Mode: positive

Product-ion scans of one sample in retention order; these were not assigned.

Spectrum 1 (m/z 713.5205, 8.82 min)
# mass|I [%]
91.0498|3
125.1019|5
145.0909|4
161.0942|3
227.2044|5
229.2073|3
283.2591|7
293.2131|4
305.2499|3
309.2762|8
311.2995|4
321.1884|4
325.1933|4
342.0603|3
345.9261|3
557.4148|3
581.3228|3
593.7347|3
624.4634|3
632.0127|3
676.4958|3
703.4737|5
709.9717|3
710.4211|3
710.5043|13
710.6040|6
710.9907|10
711.3853|4
711.4727|14
711.7800|4
711.9722|9
713.5170|100

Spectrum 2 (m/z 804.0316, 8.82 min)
# mass|I [%]
83.0823|7
155.0882|7
198.1041|8
201.1087|8
263.2292|9
283.2725|9
289.1550|7
307.2638|22
308.2749|15
309.2815|60
311.2976|9
321.2543|7
412.2617|7
467.3011|7
511.0229|7
600.3755|7
639.0063|8
641.9357|7
651.3837|8
691.4346|8
722.9635|7
730.8549|7
759.1334|7
783.5292|11
784.0444|10
787.4821|7
800.0289|10
800.5098|17
800.9857|10
801.0587|7
801.5547|65
802.0227|40
802.5266|34
804.0307|100

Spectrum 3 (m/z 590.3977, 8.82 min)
# mass|I [%]
81.0316|19
131.0829|28
132.0905|17
133.1001|15
157.1031|19
175.1387|28
186.1203|17
221.7947|23
243.2161|14
286.0175|15
287.0657|15
310.3096|21
311.2908|23
313.2726|15
331.2498|14
363.3299|23
368.2127|17
385.8948|15
389.2451|20
405.3641|14
411.3558|22
412.3575|20
413.3583|30
414.3526|13
485.3271|16
564.3825|16
585.7006|14
587.3374|16
587.4106|31
587.4714|31
587.5280|21
588.4288|14
588.4778|19
588.8959|24
590.3997|100

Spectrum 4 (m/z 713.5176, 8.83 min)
# mass|I [%]
125.0744|2
155.1064|2
165.1581|1
228.2036|1
283.2601|3
309.2818|6
310.2824|2
321.2402|1
385.2422|2
419.2104|1
513.3370|3
514.3428|2
544.2715|1
597.3354|1
616.0237|1
629.8543|1
659.7896|1
678.5584|2
680.4368|2
693.5167|1
702.9760|2
709.5062|1
710.4349|2
710.4857|6
710.5603|3
710.9880|3
711.3607|2
711.4760|7
711.5505|4
711.6989|2
711.9771|4
713.5189|100

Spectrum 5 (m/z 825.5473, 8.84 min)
# mass|I [%]
133.0852|6
151.1165|5
159.0961|4
217.1353|4
236.1501|10
263.2457|5
279.2431|4
283.2603|5
294.1914|5
307.2641|12
308.2648|5
309.2758|17
310.2874|7
311.2979|11
337.3224|4
371.2107|4
389.3363|4
582.7893|4
744.4157|5
757.4155|4
805.5582|7
821.5505|20
822.0368|11
822.4574|5
822.5256|11
822.5775|8
822.6332|9
822.8211|5
823.0591|9
823.1724|4
823.5520|14
823.5792|15
824.0300|13
825.5413|100

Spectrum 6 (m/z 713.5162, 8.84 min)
# mass|I [%]
89.0604|3
124.0830|4
125.0958|3
177.1081|3
201.0272|3
265.1771|2
267.2314|2
273.7126|3
278.2235|3
280.7319|3
282.2729|3
307.2657|13
309.2759|4
321.2427|4
419.2030|3
446.2329|3
513.3397|4
547.4055|2
625.4357|3
692.6732|3
695.4316|2
697.3442|4
702.9651|4
709.4639|3
709.9658|4
710.0124|2
710.4573|5
710.5038|5
710.5306|5
711.1121|2
711.3965|6
711.4455|6
711.4897|13
711.5922|4
711.9842|5
713.5163|100

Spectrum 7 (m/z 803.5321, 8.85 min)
# mass|I [%]
102.0729|3
171.1025|4
177.1097|4
185.0802|3
215.1323|3
263.2366|5
273.0756|3
295.0688|3
302.2658|3
305.8750|4
307.2663|8
308.2776|4
309.2816|9
310.2864|5
326.1870|3
337.2759|2
387.2238|4
388.2017|3
519.0688|2
568.0042|3
613.3434|4
653.4240|3
717.4261|3
737.5331|4
756.5381|3
784.0422|6
799.0742|3
799.5370|7
800.0265|14
800.5236|9
800.6012|3
801.0497|12
801.5013|5
801.5627|19
801.6451|3
803.5309|100

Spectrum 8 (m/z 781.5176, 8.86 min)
# mass|I [%]
133.0824|4
177.1116|5
225.0452|4
245.2165|4
263.2424|3
283.2625|5
307.2634|6
309.2785|15
310.2844|6
323.2536|8
357.0724|4
371.1011|4
373.1005|6
393.2089|4
499.3662|4
761.5100|4
762.0284|6
762.5175|3
763.5602|3
777.5260|9
777.9937|8
778.4893|12
778.5963|6
779.0351|16
779.5373|23
779.6406|4
780.0028|12
781.5164|100

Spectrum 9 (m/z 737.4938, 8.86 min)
# mass|I [%]
133.0849|8
135.1521|8
167.0578|11
221.0751|7
243.0228|8
262.2512|35
265.0882|7
281.0540|7
292.0411|7
299.0595|21
307.2668|15
309.2824|45
310.2867|7
359.0352|10
407.2040|7
411.3740|7
415.0222|7
501.4044|7
503.1007|9
592.8713|7
654.8886|7
718.0359|7
718.5148|12
721.4742|8
724.5620|9
733.7133|7
733.9966|9
734.0547|8
734.2537|7
734.4662|9
734.5115|13
735.0043|15
735.4816|63
735.5197|56
735.9765|43
737.4940|100

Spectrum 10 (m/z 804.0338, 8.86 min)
# mass|I [%]
127.0732|4
139.1147|4
250.1958|6
252.1882|4
254.1860|5
263.2391|7
279.2345|5
283.2554|5
293.2025|4
307.1733|5
307.2581|6
309.2799|36
310.2839|8
311.2968|4
505.3991|4
525.3942|5
562.0442|4
627.0188|4
641.9340|5
645.4669|5
697.4083|3
723.0112|5
723.9969|4
724.4813|4
747.5069|4
783.5339|4
784.0301|6
800.0326|9
800.5331|10
801.0720|17
801.4437|4
801.5458|42
802.0130|11
802.5283|21
804.0320|100

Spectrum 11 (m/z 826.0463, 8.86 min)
# mass|I [%]
89.0587|11
101.0605|17
123.1163|10
135.1136|7
161.1367|8
236.1518|11
307.2618|17
309.2817|35
309.3181|8
310.2823|16
311.3038|15
358.0525|9
454.9863|11
526.3868|7
584.8719|7
626.3725|8
713.3958|8
737.5023|8
743.4639|9
744.9716|12
746.9542|8
767.4329|9
771.5292|9
805.3467|7
806.0567|9
814.0576|8
822.0414|8
822.5593|15
823.0407|25
823.4821|13
823.5485|32
824.0411|19
824.5420|47
826.0475|100

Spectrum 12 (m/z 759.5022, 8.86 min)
# mass|I [%]
85.0986|4
107.0877|7
133.0848|5
133.1037|5
184.1336|3
217.1083|7
253.1469|3
263.2301|3
265.2484|5
307.2585|8
308.2670|4
309.2772|22
312.2936|5
323.2404|3
323.2694|3
325.2697|3
332.1794|4
385.2458|3
501.2822|5
601.4908|4
643.6000|3
663.3841|4
671.4697|4
739.9987|4
747.5259|4
748.0089|5
755.5045|6
756.4100|5
756.4958|6
756.5356|6
756.9670|5
757.0358|8
757.5174|23
757.6544|7
757.9965|17
759.5090|100

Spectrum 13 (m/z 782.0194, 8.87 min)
# mass|I [%]
171.1317|4
221.1293|5
259.8423|4
305.1949|4
307.2643|20
309.2773|23
310.2873|13
311.2927|4
416.0493|5
494.0178|5
619.4357|5
761.5083|5
761.5794|5
762.0276|7
762.5199|6
765.5897|5
778.0203|12
778.4954|9
778.5317|10
778.6031|7
779.0335|12
779.4948|16
779.5452|28
779.8256|8
780.0295|6
780.5176|48
782.0162|100

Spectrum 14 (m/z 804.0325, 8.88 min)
# mass|I [%]
81.0682|7
89.0567|6
136.1191|4
157.1272|4
209.1660|4
217.1031|4
227.1236|4
279.8130|4
283.2615|4
284.2820|4
295.2123|4
307.2633|11
309.2740|24
310.2805|4
311.2923|4
323.2592|6
398.1506|4
441.3578|6
447.8429|4
479.3583|4
528.1570|4
607.4436|5
783.5084|7
783.5411|9
797.5623|4
799.6108|4
800.4783|5
800.5351|10
800.6345|4
801.0536|11
801.5413|24
802.0020|9
802.0377|11
802.1577|4
802.5187|26
804.0321|100

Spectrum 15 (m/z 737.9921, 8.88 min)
# mass|I [%]
111.1098|6
161.0975|7
262.2536|35
285.0123|9
300.2962|7
307.2602|18
309.2740|10
311.2947|7
322.1859|6
323.2602|5
345.2924|6
486.2894|6
503.1009|8
523.3490|6
562.4825|7
562.5225|16
581.3130|8
589.3218|6
660.4476|6
665.4150|6
680.4941|7
724.5778|6
725.9925|7
734.4924|12
734.5497|10
734.6230|8
734.9623|8
735.0123|6
735.3489|6
735.3813|9
735.4922|27
735.9752|33
736.4836|49
737.9914|100

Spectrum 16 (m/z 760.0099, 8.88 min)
# mass|I [%]
135.1096|4
237.1072|4
262.1703|4
283.2692|4
307.2570|11
308.2644|10
309.2711|20
310.2816|8
311.3065|3
367.0515|4
395.2823|3
469.2422|4
511.2694|3
559.4058|4
597.3865|4
618.3892|3
625.3146|4
674.4637|3
686.7836|4
702.8115|4
740.0129|5
740.9426|4
745.4971|3
756.5093|9
757.0294|5
757.4532|4
757.5312|34
757.9883|17
758.5018|33
760.0025|100

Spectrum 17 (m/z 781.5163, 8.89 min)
# mass|I [%]
81.0669|2
117.0898|3
157.1212|3
251.1342|3
263.2458|3
283.2566|4
307.2647|13
309.2786|22
310.2846|8
317.1468|3
324.2720|3
520.9599|3
669.3610|3
701.9677|3
761.5118|6
762.0311|10
762.5321|4
765.5298|4
776.7017|3
777.4627|5
777.5187|5
777.5841|8
778.0266|10
778.5038|5
778.5593|7
779.0373|17
779.5496|15
781.5190|100

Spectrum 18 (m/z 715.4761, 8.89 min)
# mass|I [%]
87.0379|5
149.0939|9
155.1140|5
161.1433|4
178.9976|8
205.1334|4
215.1544|4
271.2865|4
277.2160|6
283.2664|10
307.2638|5
308.2727|8
308.2987|6
309.2848|14
310.2825|6
335.2232|5
362.9231|4
447.7349|5
460.3582|4
495.3337|4
529.2795|4
603.4227|4
650.5148|4
655.3152|4
671.0704|5
696.4922|8
704.4758|4
712.4924|10
713.4619|36
713.5211|15
713.5601|10
713.9627|21
715.4783|100

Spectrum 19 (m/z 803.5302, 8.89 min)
# mass|I [%]
89.0608|4
93.0690|6
133.0852|6
134.0884|5
187.1300|4
213.1275|5
215.1266|3
283.2601|4
307.2580|5
308.2641|7
309.1742|3
309.2767|12
310.2819|6
368.3642|4
429.2854|4
646.4259|4
716.4784|3
752.2258|3
759.4658|4
772.2206|3
783.5360|7
784.0292|4
799.5319|5
799.5674|6
800.0272|7
800.4338|3
800.5347|11
800.5941|4
800.9995|5
801.0488|22
801.5569|37
802.0241|9
803.5321|100

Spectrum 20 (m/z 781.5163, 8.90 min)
# mass|I [%]
133.0849|3
165.1524|3
199.1347|2
211.0840|3
307.2628|10
308.2703|5
309.2801|22
310.2895|4
311.2911|4
323.2581|3
367.3517|4
411.3736|2
459.2791|3
481.2628|2
566.8038|2
702.4893|4
709.6255|2
745.5146|3
751.0161|3
760.5059|4
761.5293|6
762.0398|4
768.6011|2
777.5349|5
778.0447|6
778.1006|2
778.5552|7
779.0298|10
779.5377|16
781.5167|100

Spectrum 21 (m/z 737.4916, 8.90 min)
# mass|I [%]
133.0898|6
307.2667|9
308.2621|5
309.2783|29
310.2761|10
311.2978|9
311.3346|4
440.3402|4
567.3176|4
699.4957|5
717.4962|5
717.9942|7
727.9970|4
728.5228|4
730.8477|4
733.6609|4
734.0078|6
734.4668|6
734.5125|8
734.6142|4
734.9735|6
735.4963|39
735.6189|6
735.9909|16
737.4899|100

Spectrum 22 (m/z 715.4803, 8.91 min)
# mass|I [%]
89.0599|8
135.1188|9
137.1019|7
177.1312|8
189.0177|6
215.1274|11
283.2606|8
302.2033|8
307.2670|30
307.3063|7
309.2782|57
310.2868|9
311.2955|8
312.2990|6
375.2070|8
393.2152|7
470.1490|7
475.2245|7
579.1854|6
658.0958|7
659.1094|7
692.9633|6
695.4850|7
702.5276|7
711.5075|9
712.0922|7
712.4949|20
712.9788|17
713.4636|30
713.5304|25
713.9539|27
715.4774|100

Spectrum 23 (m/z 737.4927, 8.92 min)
# mass|I [%]
85.0396|2
89.0623|3
153.0940|2
161.1348|3
177.1098|3
245.2331|4
262.2540|3
279.1596|3
283.2584|3
307.2654|14
308.2611|3
309.2787|25
310.2812|3
323.2621|7
351.2173|2
367.3664|3
413.7739|2
499.3490|3
717.4888|6
717.9878|3
718.4979|4
719.0059|2
726.4998|4
733.5371|4
733.9965|5
734.4731|7
734.5582|5
735.0156|9
735.1562|3
735.4810|16
735.5591|6
737.4910|100

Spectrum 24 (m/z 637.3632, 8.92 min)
# mass|I [%]
189.1584|14
227.1934|10
265.1461|10
267.2844|12
283.2638|32
284.9557|50
285.9500|10
298.9658|21
299.9744|10
300.9489|25
302.9677|35
307.2641|9
309.2820|22
311.2912|18
316.9835|23
318.9774|13
383.0697|12
385.0316|10
387.0370|13
387.0697|16
401.0798|15
402.0311|10
403.1512|11
468.3902|12
469.1341|12
470.1330|12
471.1540|23
555.2504|22
569.2647|22
572.2604|12
634.4442|17
634.9161|18
635.3822|11
635.4490|28
635.4834|25
637.3599|100

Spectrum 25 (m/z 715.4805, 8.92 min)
# mass|I [%]
89.0593|6
147.0828|5
189.1122|5
276.1446|5
277.2457|4
283.2628|5
307.2690|13
308.2652|4
309.2784|46
310.2840|9
342.2122|5
369.3317|5
374.8949|5
375.1878|5
459.2785|6
475.3144|5
510.3193|5
559.4233|5
639.4751|5
658.4785|5
675.8026|5
696.4551|5
699.4769|5
708.4828|5
711.4275|5
712.4807|7
712.5249|6
712.9921|8
713.4661|21
713.5194|24
713.9711|24
715.4766|100

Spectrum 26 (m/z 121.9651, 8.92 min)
# mass|I [%]
99.9490|3
121.9662|100

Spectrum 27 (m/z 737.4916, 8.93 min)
# mass|I [%]
87.0428|5
165.1322|2
171.1408|5
249.1395|3
262.2407|2
307.2666|13
308.2730|4
308.2989|2
309.2783|17
310.2845|3
367.3610|5
368.3569|2
433.2775|3
436.3102|2
544.5197|2
734.2068|3
734.4731|6
734.5261|3
734.8199|3
734.9747|3
735.0172|12
735.2037|2
735.5068|13
735.9760|4
737.4926|100

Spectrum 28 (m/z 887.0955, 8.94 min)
# mass|I [%]
89.0572|11
173.1180|11
175.1327|14
215.1280|14
259.1166|9
265.1699|11
271.7126|9
283.2708|11
307.2625|14
309.2758|38
310.2839|11
311.2902|11
433.3063|20
434.3135|13
675.3649|9
701.4057|10
721.4746|10
729.5271|10
736.4607|12
737.4496|16
803.0356|23
803.5276|17
804.0291|10
804.5502|11
809.5395|11
883.2455|12
883.6470|49
884.0555|11
884.1184|24
884.4904|10
884.5737|25
884.6224|49
885.0778|27
885.4645|12
885.5751|34
887.0988|100

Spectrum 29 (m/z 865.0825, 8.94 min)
# mass|I [%]
166.1333|4
235.1646|4
239.1676|6
273.1868|6
307.2650|7
309.2808|14
310.2818|4
311.2892|6
323.2549|5
703.9764|6
704.4498|4
714.4589|10
714.9507|7
746.4352|4
761.6034|4
772.0051|5
780.5096|5
781.0073|7
781.5246|7
782.0276|4
783.0089|4
861.0723|6
861.4583|3
861.5613|13
861.6616|6
862.0419|6
862.1087|19
862.5953|21
863.0493|5
863.1131|10
863.5474|10
865.0826|100

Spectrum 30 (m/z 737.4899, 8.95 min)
# mass|I [%]
83.0843|3
95.0850|4
99.0449|3
135.1148|5
168.0568|3
216.1152|3
283.2624|4
307.2648|7
309.2812|21
310.2885|7
323.2619|6
371.2381|4
593.8650|3
609.3819|3
611.4283|3
655.4697|3
693.4783|3
701.4630|3
717.9958|7
718.8846|3
721.5360|3
734.1888|5
734.5087|5
734.5742|4
734.9877|5
735.4789|13
735.5336|10
735.9510|4
737.4913|100

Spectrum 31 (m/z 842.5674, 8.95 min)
# mass|I [%]
89.0598|6
151.1400|5
245.1714|6
295.2178|5
309.2793|33
310.2798|9
311.2933|10
323.2780|5
393.2931|6
441.2453|5
473.2783|5
538.3773|6
556.8305|6
607.4429|5
681.4385|12
692.4255|13
692.9325|19
693.4427|6
707.8911|6
747.4921|9
757.5112|6
758.5081|9
759.0067|5
759.4863|9
760.0103|18
760.4889|6
760.5247|8
761.5198|6
825.5613|6
839.0093|10
839.0414|8
839.5829|12
839.6588|6
840.0950|30
840.5999|37
842.5661|100

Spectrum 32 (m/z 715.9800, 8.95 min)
# mass|I [%]
89.0605|6
99.0466|4
151.1096|5
168.0460|4
215.1264|4
223.1440|4
234.8367|5
307.2657|17
308.2674|5
309.2729|15
310.2800|5
311.2883|6
323.2603|4
457.3055|6
576.8388|4
576.9107|5
625.3380|4
707.9548|4
712.4453|6
712.5063|5
713.0046|5
713.1248|4
713.4556|6
713.5244|25
713.8911|7
714.4665|35
715.9800|100

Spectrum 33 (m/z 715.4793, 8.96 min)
# mass|I [%]
89.0582|2
123.1141|2
169.1263|3
195.1218|3
245.2267|3
263.2362|2
307.2621|15
308.2658|4
309.2789|15
310.2860|2
323.2586|3
367.3575|2
368.3618|2
680.4697|3
691.4542|2
695.4844|2
698.3317|3
704.5007|3
706.2959|2
711.5739|2
711.9713|2
712.4507|2
712.5014|2
712.7928|3
712.9672|6
713.0154|3
713.5004|8
713.5679|6
713.9576|3
715.4766|100

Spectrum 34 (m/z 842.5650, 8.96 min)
# mass|I [%]
157.1032|4
293.8837|4
295.0765|4
309.2838|11
311.2838|4
333.1949|5
393.2479|4
398.0310|4
517.4249|4
665.3751|5
681.4459|6
681.9396|7
692.4305|15
692.9348|16
693.4453|8
694.4507|4
743.3212|4
758.4995|4
760.0068|7
760.5099|4
781.5132|6
805.5196|5
838.6047|5
839.0621|5
839.5297|5
839.5960|8
840.0785|13
840.1363|4
840.5361|8
840.5886|12
841.0093|5
842.5634|100

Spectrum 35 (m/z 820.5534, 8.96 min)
# mass|I [%]
167.0844|4
210.1290|3
239.0909|3
247.2354|5
255.1597|4
269.1527|4
307.2689|4
309.2773|17
310.2918|6
367.2589|4
419.2290|4
539.3489|3
598.9503|3
659.4453|3
659.9472|5
670.4169|10
670.9185|14
728.5163|4
737.4959|6
737.9720|3
738.4617|3
758.9979|4
816.5273|8
816.6203|3
817.0618|5
817.4207|4
817.4978|5
817.5757|12
817.8252|3
818.0739|22
818.5003|7
818.5783|19
819.0375|7
820.5505|100

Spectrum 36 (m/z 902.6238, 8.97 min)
# mass|I [%]
133.0831|2
144.1124|2
168.1341|2
195.1134|2
307.2664|4
309.2715|3
310.2847|4
323.2583|4
379.2251|3
553.1080|2
619.3525|2
625.2986|2
778.0048|3
788.4401|2
819.0656|2
819.5103|2
820.5316|5
821.0461|6
821.6166|7
844.5333|2
849.2034|3
889.9975|3
896.1431|3
898.2378|2
899.0908|4
899.5923|8
899.6542|6
899.8740|3
900.0847|4
900.1459|9
900.4955|3
900.5750|7
900.6416|11
901.1180|9
902.6219|100

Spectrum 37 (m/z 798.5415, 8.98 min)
# mass|I [%]
108.0873|5
117.0880|4
155.1028|4
177.1651|4
221.1419|3
268.2888|3
309.2776|23
310.2834|6
322.1312|4
323.2502|4
364.2450|5
370.2812|4
371.2194|3
637.4116|6
637.9247|4
638.4100|4
648.4069|12
648.9132|9
649.4026|10
715.4720|6
715.9863|4
716.4914|5
736.9534|4
782.5230|3
794.4387|4
794.5275|7
795.4925|8
795.5936|14
796.0490|9
796.5606|25
798.5395|100

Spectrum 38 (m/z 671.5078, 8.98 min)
# mass|I [%]
81.0675|3
89.0525|3
107.0894|3
109.0695|3
137.1143|3
154.0810|3
165.1155|4
237.0505|3
263.2392|3
283.2681|6
307.2607|6
310.1946|3
311.2978|8
312.2979|3
312.3210|3
316.1960|3
340.2069|3
341.1970|4
509.4171|3
517.3350|3
575.5786|3
636.3807|3
651.5095|3
652.5526|3
668.4985|3
668.5480|4
668.6270|3
669.3115|6
669.4363|11
669.4800|17
671.5062|100

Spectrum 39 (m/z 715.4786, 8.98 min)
# mass|I [%]
195.9958|4
263.2369|7
307.2615|8
309.2769|15
323.2585|7
324.3449|4
325.2643|5
354.0888|4
355.1634|4
402.1965|4
431.2826|4
479.2453|4
554.3746|4
561.0353|4
623.9534|4
656.4163|4
695.4699|6
695.9844|5
708.1133|4
711.9880|5
712.4790|12
712.5354|4
713.0035|4
713.1133|5
713.3837|4
713.4578|7
713.5153|10
713.5380|11
713.5917|4
713.9224|8
715.4794|100

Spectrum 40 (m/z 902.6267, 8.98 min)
# mass|I [%]
133.0887|2
154.1636|2
177.1639|3
184.0738|2
233.1738|2
244.1672|2
249.1550|3
265.1605|4
298.1678|2
302.2109|3
305.1741|2
309.2248|2
321.2381|2
331.2181|3
390.2110|2
663.3679|2
670.4330|2
701.4843|2
780.9289|2
798.5374|3
820.5423|3
821.0669|3
821.5679|3
823.5446|3
839.5679|2
853.5931|2
867.5836|3
895.6243|3
898.3832|2
899.1335|4
899.6010|9
900.1435|13
900.5714|6
900.6450|14
901.0895|8
902.6242|100
